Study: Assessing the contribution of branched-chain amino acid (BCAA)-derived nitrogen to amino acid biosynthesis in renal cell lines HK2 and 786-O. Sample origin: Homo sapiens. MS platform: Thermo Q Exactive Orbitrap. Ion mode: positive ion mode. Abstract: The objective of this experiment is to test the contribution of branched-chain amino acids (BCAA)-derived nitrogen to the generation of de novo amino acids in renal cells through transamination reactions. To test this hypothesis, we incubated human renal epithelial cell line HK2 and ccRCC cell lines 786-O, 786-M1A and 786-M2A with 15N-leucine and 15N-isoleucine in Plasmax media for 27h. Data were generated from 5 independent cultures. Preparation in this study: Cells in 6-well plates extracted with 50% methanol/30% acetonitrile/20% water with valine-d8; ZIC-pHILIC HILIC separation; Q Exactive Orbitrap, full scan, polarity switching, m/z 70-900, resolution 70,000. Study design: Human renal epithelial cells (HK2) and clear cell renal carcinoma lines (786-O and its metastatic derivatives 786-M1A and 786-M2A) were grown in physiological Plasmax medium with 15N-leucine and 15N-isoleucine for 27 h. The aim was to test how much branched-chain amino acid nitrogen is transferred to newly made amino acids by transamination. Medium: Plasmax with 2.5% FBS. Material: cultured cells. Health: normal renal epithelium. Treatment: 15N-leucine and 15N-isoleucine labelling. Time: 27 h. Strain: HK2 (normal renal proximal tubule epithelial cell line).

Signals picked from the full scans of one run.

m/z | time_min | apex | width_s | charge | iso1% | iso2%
212.103 | 3.74 | 1.3e5 | 30 | - | - | -
160.096 | 3.74 | 1.1e5 | 24 | - | - | -
215.076 | 3.74 | 9.8e4 | 12 | - | - | -
212.062 | 3.74 | 8.6e4 | 13 | - | - | -
159.062 | 3.76 | 4.9e5 | 17 | - | - | -
139.097 | 3.78 | 4.4e5 | 13 | - | - | -
227.138 | 3.78 | 1.6e5 | 26 | - | - | -
198.112 | 3.78 | 1.3e5 | 28 | - | - | -
302.146 | 3.78 | 1.1e5 | 43 | - | - | -
112.112 | 3.81 | 5.4e5 | 12 | - | - | -
332.004 | 3.81 | 3.0e5 | 171 | - | - | -
198.087 | 3.81 | 2.5e5 | 19 | - | - | -
142.086 | 3.81 | 2.3e5 | 35 | - | - | -
262.164 | 3.81 | 1.3e5 | 28 | - | - | -
240.169 | 3.81 | 1.3e5 | 44 | - | - | -
122.081 | 3.81 | 1.2e5 | 30 | - | - | -
164.136 | 3.83 | 9.7e4 | 62 | - | - | -
112.069 | 3.83 | 8.9e4 | 28 | - | - | -
137.045 | 3.87 | 1.4e5 | 12 | - | - | -
159.027 | 3.87 | 1.2e5 | 17 | - | - | -
171.076 | 3.89 | 2.0e5 | 15 | - | - | -
250.987 | 3.89 | 1.5e5 | 79 | - | - | -
201.123 | 3.89 | 1.4e5 | 27 | - | - | -
139.050 | 3.89 | 1.2e5 | 13 | - | - | -
131.046 | 3.89 | 9.9e4 | 13 | - | - | -
187.107 | 3.91 | 3.5e5 | 24 | - | - | -
217.117 | 3.91 | 1.7e5 | 32 | - | - | -
309.202 | 3.96 | 3.0e5 | 29 | 1 | 18 | -
148.096 | 3.96 | 1.6e5 | 20 | - | - | -
100.112 | 4.00 | 1.0e6 | 9 | - | - | -
348.988 | 4.00 | 1.2e5 | 17 | - | - | -
104.107 | 4.02 | 9.6e4 | 15 | - | - | -
87.093 | 4.04 | 8.0e5 | 6 | - | - | -
86.096 | 4.04 | 7.9e5 | 6 | - | - | -
112.050 | 4.04 | 5.6e5 | 10 | - | - | -
102.066 | 4.04 | 2.9e5 | 10 | - | - | -
129.077 | 4.04 | 9.8e4 | 39 | - | - | -
405.198 | 4.06 | 3.5e5 | 135 | 1 | 24 | -
121.071 | 4.06 | 2.3e5 | 9 | - | - | -
250.079 | 4.06 | 1.7e5 | 13 | - | - | -
350.985 | 4.06 | 1.4e5 | 13 | - | - | -
85.027 | 4.06 | 1.1e5 | 15 | - | - | -
316.187 | 4.08 | 1.3e5 | 34 | - | - | -
199.179 | 4.08 | 1.1e5 | 40 | - | - | -
210.169 | 4.08 | 9.7e4 | 36 | - | - | -
432.067 | 4.08 | 9.5e4 | 23 | - | - | -
88.075 | 4.10 | 7.7e5 | 101 | - | - | -
98.984 | 4.10 | 5.1e5 | 15 | - | - | -
204.150 | 4.10 | 2.5e5 | 10 | - | - | -
338.265 | 4.10 | 1.5e5 | 22 | - | - | -
220.169 | 4.10 | 1.1e5 | 39 | - | - | -
261.241 | 4.10 | 8.5e4 | 9 | - | - | -
100.112 | 4.13 | 9.9e5 | 13 | - | - | -
204.108 | 4.13 | 5.4e5 | 18 | - | - | -
310.234 | 4.13 | 3.5e5 | 140 | - | - | -
141.065 | 4.13 | 2.8e5 | 22 | - | - | -
275.103 | 4.13 | 1.5e5 | 18 | - | - | -
306.180 | 4.13 | 1.4e5 | 39 | - | - | -
111.055 | 4.13 | 1.0e5 | 37 | - | - | -
204.090 | 4.15 | 4.1e5 | 9 | - | - | -
204.105 | 4.15 | 3.9e5 | 16 | - | - | -
129.102 | 4.15 | 3.1e5 | 13 | - | - | -
85.027 | 4.15 | 2.9e5 | 14 | - | - | -
445.163 | 4.15 | 2.1e5 | 19 | - | - | -
419.313 | 4.15 | 1.4e5 | 14 | - | - | -
418.314 | 4.15 | 1.2e5 | 9 | - | - | -
177.062 | 4.15 | 1.1e5 | 10 | - | - | -
283.026 | 4.15 | 9.0e4 | 13 | - | - | -
250.050 | 4.17 | 5.2e5 | 84 | - | - | -
174.125 | 4.17 | 4.4e5 | 16 | - | - | -
173.128 | 4.17 | 4.4e5 | 13 | - | - | -
370.232 | 4.17 | 2.1e5 | 9 | - | - | -
459.098 | 4.17 | 1.8e5 | 12 | - | - | -
217.055 | 4.17 | 1.7e5 | 14 | - | - | -
215.023 | 4.17 | 1.1e5 | 28 | - | - | -
132.117 | 4.17 | 1.1e5 | 8 | - | - | -
216.066 | 4.19 | 5.7e5 | 85 | 1 | 25 | -
371.229 | 4.19 | 2.5e5 | 13 | - | - | -
106.086 | 4.19 | 2.1e5 | 46 | - | - | -
458.101 | 4.19 | 2.0e5 | 10 | - | - | -
82.052 | 4.19 | 1.7e5 | 135 | - | - | -
176.065 | 4.19 | 1.6e5 | 11 | - | - | -
251.174 | 4.19 | 1.5e5 | 17 | - | - | -
195.087 | 4.21 | 3.1e5 | 14 | - | - | -
179.048 | 4.21 | 2.1e5 | 29 | - | - | -
204.083 | 4.21 | 1.9e5 | 12 | - | - | -
196.080 | 4.21 | 1.8e5 | 13 | - | - | -
262.123 | 4.21 | 1.4e5 | 42 | - | - | -
106.049 | 4.21 | 1.2e5 | 17 | - | - | -
342.201 | 4.21 | 1.1e5 | 9 | - | - | -
204.200 | 4.23 | 5.3e5 | 18 | - | - | -
204.039 | 4.23 | 3.6e5 | 15 | - | - | -
207.129 | 4.23 | 2.8e5 | 10 | - | - | -
99.055 | 4.23 | 2.7e5 | 275 | - | - | -
461.095 | 4.23 | 1.9e5 | 5 | - | - | -
205.115 | 4.23 | 1.4e5 | 11 | - | - | -
204.092 | 4.25 | 9.8e5 | 12 | 1 | 7 | -
144.101 | 4.25 | 4.7e5 | 32 | - | - | -
148.060 | 4.25 | 4.0e5 | 19 | - | - | -
204.157 | 4.25 | 3.3e5 | 15 | - | - | -
